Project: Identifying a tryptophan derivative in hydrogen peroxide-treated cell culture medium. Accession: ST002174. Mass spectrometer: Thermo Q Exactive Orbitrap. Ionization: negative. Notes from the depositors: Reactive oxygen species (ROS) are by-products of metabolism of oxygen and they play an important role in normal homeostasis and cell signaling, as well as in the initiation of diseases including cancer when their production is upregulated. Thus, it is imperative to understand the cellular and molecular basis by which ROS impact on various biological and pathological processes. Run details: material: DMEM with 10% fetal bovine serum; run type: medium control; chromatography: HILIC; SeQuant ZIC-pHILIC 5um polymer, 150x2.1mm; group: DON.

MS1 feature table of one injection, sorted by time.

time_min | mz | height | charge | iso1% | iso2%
7.23 | 130.0586 | 4.8e4 | 1 | 17 | -
7.25 | 186.1128 | 1.1e5 | 1 | 8 | -
7.25 | 122.0713 | 5.2e4 | - | - | -
7.25 | 268.9461 | 4.9e4 | - | - | -
7.25 | 311.0699 | 2.5e4 | - | - | -
7.25 | 156.9625 | 2.4e4 | - | - | -
7.25 | 276.0442 | 2.3e4 | - | - | -
7.25 | 290.1813 | 1.7e4 | - | - | -
7.25 | 144.0656 | 1.6e4 | - | - | -
7.28 | 201.1126 | 5.3e4 | - | - | -
7.28 | 170.0790 | 5.3e4 | - | - | -
7.28 | 283.1641 | 4.5e4 | - | - | -
7.28 | 72.9920 | 1.6e4 | - | - | -
7.30 | 94.9630 | 7.1e4 | - | - | -
7.30 | 190.0503 | 3.6e4 | - | - | -
7.30 | 248.0571 | 1.8e4 | - | - | -
7.30 | 175.0727 | 1.7e4 | - | - | -
7.33 | 130.0597 | 1.1e5 | - | - | -
7.33 | 143.0351 | 2.5e4 | - | - | -
7.33 | 137.0743 | 2.0e4 | - | - | -
7.33 | 346.9235 | 1.7e4 | - | - | -
7.35 | 207.0770 | 5.9e4 | - | - | -
7.35 | 132.8668 | 4.5e4 | - | - | -
7.35 | 188.0772 | 3.0e4 | - | - | -
7.35 | 204.0548 | 1.8e4 | - | - | -
7.37 | 302.0006 | 9.8e4 | - | - | -
7.37 | 94.9965 | 7.4e4 | - | - | -
7.37 | 136.1001 | 7.1e4 | - | - | -
7.37 | 380.9754 | 7.1e4 | - | - | -
7.37 | 303.9969 | 6.1e4 | - | - | -
7.37 | 282.1089 | 5.8e4 | - | - | -
7.37 | 140.0707 | 3.5e4 | - | - | -
7.37 | 247.0021 | 1.9e4 | - | - | -
7.37 | 152.0013 | 1.7e4 | - | - | -
7.37 | 134.8650 | 1.7e4 | - | - | -
7.37 | 318.0761 | 1.6e4 | - | - | -
7.39 | 191.0061 | 8.1e4 | - | - | -
7.39 | 280.0570 | 4.5e4 | - | - | -
7.39 | 259.0720 | 3.0e4 | - | - | -
7.39 | 219.0883 | 2.1e4 | - | - | -
7.39 | 225.0198 | 2.1e4 | - | - | -
7.39 | 94.0036 | 1.8e4 | - | - | -
7.41 | 198.0779 | 1.6e5 | 1 | 8 | -
7.41 | 173.0825 | 1.6e5 | - | - | -
7.41 | 202.0729 | 1.5e5 | - | - | -
7.41 | 146.0714 | 1.4e5 | - | - | -
7.41 | 107.0240 | 1.4e5 | - | - | -
7.41 | 161.0461 | 1.2e5 | - | - | -
7.41 | 187.0619 | 1.1e5 | - | - | -
7.41 | 116.0244 | 1.1e5 | - | - | -
7.41 | 160.0507 | 1.0e5 | - | - | -
7.41 | 158.0463 | 9.5e4 | - | - | -
7.41 | 130.1125 | 9.4e4 | - | - | -
7.41 | 184.0623 | 9.3e4 | - | - | -
7.41 | 106.0593 | 9.3e4 | - | - | -
7.41 | 130.0586 | 9.2e4 | - | - | -
7.41 | 201.0777 | 9.2e4 | - | - | -
7.41 | 210.0780 | 8.7e4 | - | - | -
7.41 | 117.0196 | 8.6e4 | - | - | -
7.41 | 200.0936 | 8.5e4 | - | - | -
7.41 | 162.0776 | 8.2e4 | - | - | -
7.41 | 135.0666 | 8.2e4 | - | - | -
7.41 | 160.0620 | 7.8e4 | - | - | -
7.41 | 173.0462 | 7.8e4 | - | - | -
7.41 | 188.0571 | 7.7e4 | - | - | -
7.41 | 212.0937 | 7.5e4 | - | - | -
7.41 | 185.0827 | 7.5e4 | - | - | -
7.41 | 228.0888 | 7.3e4 | - | - | -
7.41 | 214.0730 | 6.9e4 | - | - | -
7.41 | 174.0777 | 6.8e4 | - | - | -
7.41 | 119.0604 | 6.6e4 | - | - | -
7.41 | 230.1044 | 6.6e4 | - | - | -
7.41 | 135.0302 | 6.5e4 | - | - | -
7.41 | 151.0616 | 6.5e4 | - | - | -
7.41 | 211.0733 | 6.3e4 | - | - | -
7.41 | 174.0665 | 6.2e4 | - | - | -
7.41 | 183.0669 | 6.0e4 | - | - | -
7.41 | 237.0892 | 5.7e4 | - | - | -
7.41 | 243.0998 | 5.6e4 | - | - | -
7.41 | 119.0240 | 5.5e4 | - | - | -
7.41 | 146.0350 | 5.5e4 | - | - | -
7.41 | 199.0732 | 5.4e4 | - | - | -
7.41 | 201.0888 | 5.2e4 | - | - | -
7.41 | 158.0714 | 5.1e4 | - | - | -
7.41 | 120.0193 | 5.1e4 | - | - | -
7.41 | 176.0570 | 5.0e4 | - | - | -
7.41 | 156.0557 | 5.0e4 | - | - | -
7.41 | 229.0840 | 4.9e4 | - | - | -
7.41 | 187.0730 | 4.8e4 | - | - | -
7.41 | 176.0821 | 4.7e4 | - | - | -
7.41 | 155.0354 | 4.3e4 | - | - | -
7.41 | 227.1048 | 4.3e4 | - | - | -
7.41 | 200.0572 | 4.3e4 | - | - | -
7.41 | 193.0726 | 4.2e4 | - | - | -
7.41 | 147.0303 | 4.2e4 | - | - | -
7.41 | 142.0401 | 4.0e4 | - | - | -
7.41 | 224.0937 | 4.0e4 | - | - | -
7.41 | 89.0135 | 3.9e4 | - | - | -
7.41 | 182.0464 | 3.8e4 | - | - | -
7.41 | 188.0936 | 3.7e4 | - | - | -
